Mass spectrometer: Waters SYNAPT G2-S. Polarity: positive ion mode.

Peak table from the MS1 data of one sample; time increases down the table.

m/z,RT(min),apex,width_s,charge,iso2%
503.410,23.71,4.3e2,4,-,-
283.212,23.71,2.6e2,4,-,-
605.388,23.71,2.2e2,2,-,-
379.296,23.72,3.3e2,2,-,-
860.129,23.72,2.6e2,12,-,-
840.147,23.72,2.4e2,3,-,-
768.112,23.72,3.6e2,1,-,-
559.321,23.72,2.9e2,1,-,-
443.325,23.72,2.0e2,2,-,-
305.882,23.73,3.9e2,2,-,-
526.418,23.73,2.8e2,13,-,-
330.248,23.73,2.6e2,2,-,-
908.135,23.73,2.4e2,2,-,-
330.244,23.73,2.9e2,2,-,-
860.122,23.73,2.8e2,2,-,-
325.208,23.73,2.2e2,3,-,-
280.277,23.74,2.7e2,1,-,-
658.494,23.74,2.1e2,3,-,-
314.876,23.74,3.6e2,5,-,-
874.150,23.74,2.5e2,3,-,-
854.156,23.74,2.2e2,2,-,-
556.427,23.74,2.2e2,2,-,-
386.743,23.74,2.1e2,1,-,-
702.522,23.74,2.0e2,6,-,-
301.216,23.74,3.5e2,1,-,-
262.976,23.74,2.9e2,7,-,-
614.470,23.74,2.9e2,19,-,-
571.451,23.74,2.4e2,5,-,-
559.312,23.74,2.1e2,3,-,-
338.355,23.75,3.6e2,3,-,-
320.568,23.75,2.9e2,7,-,-
512.406,23.75,2.6e2,1,-,-
824.131,23.75,3.7e2,5,-,-
343.218,23.75,2.4e2,3,-,-
240.226,23.75,2.2e2,9,-,-
305.558,23.75,2.1e2,4,-,-
308.701,23.75,2.0e2,2,-,-
335.335,23.76,4.2e2,5,-,-
331.203,23.76,2.1e2,2,-,-
446.259,23.77,3.9e2,2,-,-
258.274,23.77,3.4e2,2,-,-
430.382,23.77,2.3e2,5,-,-
505.312,23.77,2.1e2,4,-,-
532.749,23.78,2.4e2,1,-,-
351.898,23.78,3.2e2,5,-,-
874.150,23.78,2.7e2,3,-,-
313.561,23.79,2.8e2,4,-,-
442.271,23.79,2.6e2,3,-,-
837.135,23.79,2.1e2,8,-,-
271.304,23.79,2.5e2,8,-,-
687.461,23.79,2.5e2,2,-,-
346.325,23.79,2.1e2,2,-,-
688.504,23.80,2.3e2,10,-,-
352.229,23.81,3.6e2,5,-,-
492.271,23.81,2.1e2,2,-,-
330.245,23.81,2.6e2,6,-,-
311.211,23.81,2.4e2,3,-,-
327.366,23.81,2.4e2,4,-,-
851.144,23.82,3.5e2,7,-,-
540.435,23.82,3.5e2,7,-,-
644.478,23.82,2.5e2,1,-,-
533.249,23.82,2.1e2,10,-,-
305.888,23.82,3.7e2,4,-,-
887.136,23.82,2.7e2,4,-,-
570.448,23.83,4.2e2,4,-,-
320.230,23.83,3.6e2,3,-,-
658.493,23.83,2.7e2,2,-,-
496.409,23.83,2.6e2,3,-,-
559.314,23.83,2.2e2,2,-,-
338.962,23.83,4.0e2,5,-,-
306.220,23.83,3.9e2,6,-,-
482.395,23.83,2.8e2,4,-,-
256.295,23.84,4.1e2,7,-,-
337.781,23.84,3.4e2,4,-,-
526.417,23.84,3.3e2,6,-,-
559.320,23.84,2.9e2,2,-,-
840.145,23.86,2.8e2,3,-,-
369.236,23.87,2.7e2,7,-,-
852.127,23.87,2.6e2,4,-,-
851.152,23.87,4.3e2,4,-,-
653.396,23.87,3.0e2,4,-,-
768.108,23.87,2.8e2,5,-,-
325.206,23.87,2.8e2,4,-,-
752.498,23.87,2.7e2,5,-,-
600.453,23.88,3.2e2,4,-,-
262.976,23.88,2.9e2,1,-,-
523.246,23.88,2.4e2,4,-,-
543.308,23.89,3.7e2,2,-,-
504.413,23.89,2.1e2,1,-,-
514.279,23.89,2.1e2,2,-,-
407.327,23.89,2.4e2,1,-,-
320.568,23.89,2.3e2,2,-,-
338.957,23.89,2.2e2,5,-,-
171.145,23.89,2.2e2,7,-,-
452.567,23.89,2.5e2,2,-,-
496.408,23.89,2.0e2,2,-,-
600.456,23.90,4.1e2,1,-,-
644.477,23.91,2.7e2,5,-,-
513.228,23.91,2.4e2,6,-,-
543.298,23.91,2.4e2,1,-,-
708.473,23.91,4.3e2,4,-,-
839.148,23.91,4.1e2,1,-,-
532.749,23.91,3.8e2,3,2,-
874.143,23.91,2.7e2,6,-,-
761.506,23.91,2.5e2,5,-,-
887.140,23.92,3.3e2,2,-,-
890.105,23.92,2.3e2,4,-,-
570.446,23.92,3.2e2,3,-,-
129.100,23.92,3.0e2,3,-,-
559.316,23.92,2.6e2,4,-,-
890.157,23.94,3.1e2,3,-,-
523.249,23.94,3.1e2,4,-,-
461.266,23.94,3.0e2,3,-,-
492.266,23.94,2.8e2,5,-,-
301.279,23.94,2.8e2,6,-,-
271.308,23.94,2.6e2,2,-,-
320.567,23.94,2.3e2,3,-,-
258.275,23.95,2.7e2,7,-,-
869.191,23.95,2.6e2,4,-,-
313.231,23.95,2.5e2,2,-,-
429.310,23.95,2.6e2,3,-,-
125.105,23.95,2.4e2,2,-,-
621.427,23.95,2.0e2,4,-,-
468.379,23.96,3.5e2,3,-,-
768.105,23.96,2.6e2,5,-,-
837.129,23.96,2.4e2,5,-,-
198.156,23.96,2.4e2,2,-,-
514.283,23.96,3.2e2,6,-,-
894.111,23.96,2.6e2,5,-,-
341.260,23.96,2.5e2,5,-,-
444.319,23.96,2.4e2,2,-,-
338.961,23.96,2.3e2,5,-,-
452.567,23.97,2.8e2,3,2,-
377.318,23.97,2.1e2,2,-,-
424.355,23.97,2.5e2,2,-,-
905.114,23.98,3.3e2,1,1,-
309.322,23.98,3.3e2,2,-,-
383.272,23.98,2.5e2,7,-,-
866.129,23.98,2.3e2,1,-,-
342.713,23.98,2.2e2,4,-,-
314.875,23.98,2.2e2,5,-,-
1080.325,23.98,2.1e2,2,-,-
910.136,23.98,3.8e2,8,-,-
620.422,23.99,4.3e2,7,-,-
853.171,23.99,3.4e2,2,-,-
874.136,23.99,2.9e2,6,-,-
761.496,23.99,2.2e2,3,-,-
330.246,23.99,2.0e2,3,-,-
291.217,23.99,4.0e2,6,-,-
444.323,23.99,3.8e2,4,-,-
359.192,23.99,2.8e2,5,-,-
504.415,23.99,2.3e2,8,-,-
301.216,23.99,2.2e2,1,-,-
885.151,24.00,3.7e2,1,2,-
385.283,24.00,3.2e2,3,-,-
313.560,24.00,3.1e2,5,-,-
240.227,24.00,2.4e2,2,-,-
341.258,24.00,2.3e2,9,-,-
556.429,24.00,4.2e2,8,-,-
653.390,24.00,3.3e2,6,-,-
584.463,24.00,3.1e2,3,-,-
327.369,24.00,2.4e2,2,-,-
427.297,24.00,2.4e2,2,-,-
751.216,24.00,2.4e2,5,-,-
905.137,24.01,3.2e2,1,-,-
449.276,24.01,2.3e2,2,-,-
338.355,24.02,2.8e2,10,-,-
559.314,24.02,2.6e2,13,-,-
337.280,24.02,4.2e2,2,-,-
331.207,24.02,4.1e2,9,-,-
620.429,24.02,4.0e2,1,1,-
910.141,24.02,3.7e2,7,1,-
873.141,24.02,3.0e2,3,-,-
407.328,24.02,2.5e2,7,-,-
429.312,24.02,2.4e2,3,-,-
424.351,24.02,2.2e2,3,-,-
199.069,24.02,2.1e2,6,-,-
926.102,24.02,3.7e2,2,-,-
908.125,24.02,2.7e2,2,-,-
319.279,24.03,3.2e2,8,-,-
514.285,24.03,2.3e2,2,-,-
824.128,24.03,3.8e2,9,-,-
308.700,24.03,2.9e2,3,-,-
505.310,24.04,2.2e2,3,-,-
839.148,24.04,4.0e2,8,-,-
446.255,24.04,3.7e2,2,-,-
333.255,24.04,3.5e2,5,-,-
810.114,24.04,3.4e2,2,-,-
874.143,24.05,3.1e2,7,-,-
306.218,24.05,2.2e2,2,-,-
385.285,24.05,2.9e2,2,-,-
325.206,24.05,2.5e2,11,-,-
512.404,24.05,3.9e2,7,-,-
870.181,24.05,2.4e2,11,-,-
896.137,24.06,3.4e2,2,-,-
980.570,24.06,3.3e2,5,-,-
124.022,24.06,2.2e2,3,-,-
309.319,24.06,3.5e2,2,-,-
492.271,24.06,3.1e2,3,-,-
853.169,24.06,2.8e2,3,-,-
